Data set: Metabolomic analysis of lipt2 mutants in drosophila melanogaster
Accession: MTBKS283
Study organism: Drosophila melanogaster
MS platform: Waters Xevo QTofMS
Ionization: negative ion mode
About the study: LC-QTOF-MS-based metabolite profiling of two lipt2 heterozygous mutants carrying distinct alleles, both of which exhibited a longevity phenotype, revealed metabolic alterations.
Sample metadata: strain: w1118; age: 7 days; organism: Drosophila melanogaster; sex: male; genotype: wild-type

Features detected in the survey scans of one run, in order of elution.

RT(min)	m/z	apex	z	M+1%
15.08	591.277	1.8e2	-	-
15.08	635.392	3.8e1	-	-
15.08	198.862	3.4e1	-	-
15.08	693.469	2.6e1	-	-
15.09	719.490	2.5e2	1	38
15.11	833.519	4.1e2	1	51
15.11	758.503	1.8e2	1	40
15.13	745.503	7.5e2	1	28
15.13	746.507	3.3e2	-	-
15.13	845.429	2.5e2	-	-
15.14	861.552	4.7e1	-	-
15.15	200.859	3.6e2	-	-
15.15	230.869	3.5e2	-	-
15.15	859.536	3.2e2	-	-
15.15	871.451	1.4e2	1	60
15.15	161.913	1.2e2	-	-
15.16	771.518	1.4e3	1	48
15.16	784.515	2.9e2	1	46
15.16	495.307	2.5e2	1	40
15.16	522.324	8.2e1	-	-
15.16	365.343	5.3e1	-	-
15.16	759.515	3.2e1	-	-
15.16	61.989	2.2e1	-	-
15.18	100.933	1.9e3	1	11
15.18	130.944	1.6e3	1	13
15.18	491.351	1.3e2	-	-
15.18	460.331	9.6e1	-	-
15.18	199.172	8.8e1	-	-
15.18	128.950	7.7e1	-	-
15.18	89.025	5.8e1	-	-
15.18	515.401	5.2e1	-	-
15.18	451.361	3.4e1	-	-
15.18	699.474	3.3e1	-	-
15.18	115.921	3.0e1	-	-
15.18	99.006	1.7e1	-	-
15.19	98.939	7.9e1	-	-
15.19	505.334	3.7e1	-	-
15.20	479.355	7.3e1	-	-
15.20	831.435	2.0e1	-	-
15.21	142.019	2.6e1	-	-
15.21	200.854	2.1e1	-	-
15.22	256.237	2.5e1	-	-
15.23	835.538	7.8e1	-	-
15.23	760.518	7.4e1	-	-
15.25	747.520	9.7e1	-	-
15.25	541.413	5.5e1	1	26
15.25	281.250	2.3e1	-	-
15.26	861.552	5.8e1	-	-
15.26	128.953	3.0e1	-	-
15.27	786.530	2.4e2	1	48
15.28	479.359	6.9e1	-	-
15.28	684.459	1.9e1	-	-
15.29	280.238	1.8e1	-	-
15.29	132.945	1.7e1	-	-
15.32	710.480	7.5e1	-	-
15.32	281.246	2.8e1	-	-
15.33	634.450	4.4e1	-	-
15.34	507.354	7.8e1	1	39
15.34	722.504	6.2e1	-	-
15.34	119.034	4.3e1	-	-
15.34	699.484	2.9e1	1	62
15.34	128.003	1.7e1	-	-
15.35	762.525	1.1e2	1	62
15.36	748.513	1.3e2	-	-
15.36	660.461	1.3e2	1	43
15.36	635.450	1.7e1	-	-
15.37	824.548	4.1e1	-	-
15.39	736.497	1.8e2	1	55
15.39	543.428	1.3e2	-	-
15.39	529.410	8.3e1	-	-
15.40	686.478	6.4e2	1	45
15.41	788.547	3.3e2	1	48
15.41	774.533	2.9e2	1	47
15.41	842.515	2.4e1	-	-
15.43	142.023	3.7e1	-	-
15.44	555.423	3.2e1	-	-
15.46	816.571	3.5e1	-	-
15.47	712.493	1.1e3	1	45
15.47	814.563	2.9e2	-	-
15.48	800.547	2.3e2	1	48
15.49	674.474	3.5e1	-	-
15.53	840.577	2.8e2	-	-
15.53	826.561	2.2e2	1	49
15.53	700.495	2.3e1	-	-
15.53	894.538	2.2e1	-	-
15.54	842.591	3.7e1	-	-
15.55	738.507	1.3e3	1	48
15.55	806.497	3.9e1	-	-
15.57	499.392	3.8e1	-	-
15.57	660.517	2.6e1	-	-
15.57	131.942	2.5e1	-	-
15.57	750.529	1.9e1	-	-
15.58	523.435	4.6e2	1	37
15.58	100.933	2.2e2	-	-
15.58	130.944	1.7e2	-	-
15.58	509.421	1.6e2	1	31
15.58	507.407	4.7e1	-	-
15.58	199.167	3.6e1	-	-
15.58	685.522	3.5e1	-	-
15.58	662.477	2.2e1	-	-
15.60	726.504	2.4e1	-	-
15.61	790.561	2.1e2	1	41
15.61	756.479	2.8e1	-	-
15.62	688.494	5.8e2	1	43
15.62	776.543	1.9e2	1	47
15.62	844.539	2.2e1	-	-
15.65	571.460	1.1e2	-	-
15.67	714.509	8.9e2	1	44
15.68	816.574	2.6e2	1	50
15.69	802.559	2.2e2	1	52
15.69	804.579	3.2e1	1	44
15.70	256.234	1.8e1	-	-
15.74	740.523	1.1e3	1	48
15.74	842.592	1.4e2	-	-
15.74	623.492	3.2e1	1	47
15.74	808.513	2.8e1	1	66
15.75	828.578	9.0e1	-	-
15.76	802.573	2.2e1	-	-
15.79	459.328	3.1e1	-	-
15.81	142.021	2.8e1	-	-
15.81	281.248	2.7e1	-	-
15.81	830.592	2.0e1	-	-
15.82	635.489	2.3e1	1	35
15.83	697.525	4.1e1	-	-
15.83	284.267	3.3e1	-	-
15.84	698.529	3.5e1	-	-
15.86	279.232	5.8e1	-	-
15.86	131.946	2.7e1	-	-
15.86	101.933	2.2e1	-	-
15.86	180.969	1.7e1	-	-
15.88	142.018	2.8e1	-	-
15.92	716.525	2.0e2	1	49
15.92	804.577	7.6e1	-	-
15.92	805.592	3.7e1	-	-
15.92	819.619	2.8e1	-	-
15.92	784.499	1.9e1	-	-
15.95	818.584	7.3e1	1	35
15.98	742.542	2.3e2	1	44
15.99	830.595	3.4e1	-	-
16.00	284.270	2.5e1	-	-
16.04	625.507	3.5e1	-	-
16.04	281.248	3.4e1	-	-
16.04	683.541	2.2e1	-	-
16.05	99.005	2.3e1	-	-
16.06	199.169	4.8e1	-	-
16.07	459.328	3.9e1	-	-
16.07	119.037	3.0e1	-	-
16.07	844.597	1.9e1	-	-
16.09	284.268	4.6e1	-	-
16.09	91.002	1.7e1	-	-
16.10	280.233	1.7e1	-	-
16.13	637.508	4.1e1	-	-
16.16	131.947	3.1e1	-	-
16.16	91.004	2.0e1	-	-
16.17	180.971	2.5e1	-	-
16.17	98.939	1.7e1	-	-
16.21	119.035	2.8e1	-	-
16.23	256.237	4.3e1	-	-
16.24	180.976	2.5e1	-	-
16.24	128.949	2.3e1	-	-
16.25	697.549	2.2e1	-	-
16.25	725.553	2.1e1	-	-
16.25	316.953	1.8e1	-	-
16.26	255.233	1.7e2	-	-
16.26	91.001	2.0e1	-	-
16.28	279.233	6.8e1	-	-
16.28	223.019	2.1e1	-	-
16.30	128.003	2.4e1	-	-
16.30	234.985	2.0e1	-	-
16.31	728.563	3.6e1	-	-
16.31	459.333	3.1e1	-	-
16.33	279.235	6.7e1	-	-
16.40	112.985	3.7e2	-	-
16.41	256.239	3.4e1	-	-
16.42	527.450	1.0e2	1	37
16.42	128.945	1.7e1	-	-
16.46	223.019	2.7e1	-	-
16.47	284.269	4.8e1	-	-
16.47	281.248	4.5e1	-	-
16.47	256.236	3.7e1	-	-
16.51	180.976	2.2e1	-	-
16.51	113.987	1.7e1	-	-
16.53	199.170	5.4e1	-	-
16.53	248.966	3.0e1	-	-
16.54	223.023	2.0e1	-	-
16.55	280.241	1.7e1	-	-
16.56	279.233	6.4e1	-	-
16.56	459.326	2.7e1	-	-
16.59	591.286	1.8e1	-	-
16.61	281.248	4.2e1	-	-
16.62	99.007	3.3e1	-	-
16.63	199.167	3.7e1	-	-
16.65	119.036	3.9e1	-	-
16.66	256.235	2.7e1	-	-
16.66	180.976	2.3e1	-	-
16.67	89.023	3.4e1	-	-
16.68	119.033	3.6e1	-	-
16.69	127.001	1.4e3	1	5
16.69	100.934	4.3e2	-	-
16.69	59.014	4.1e2	1	1
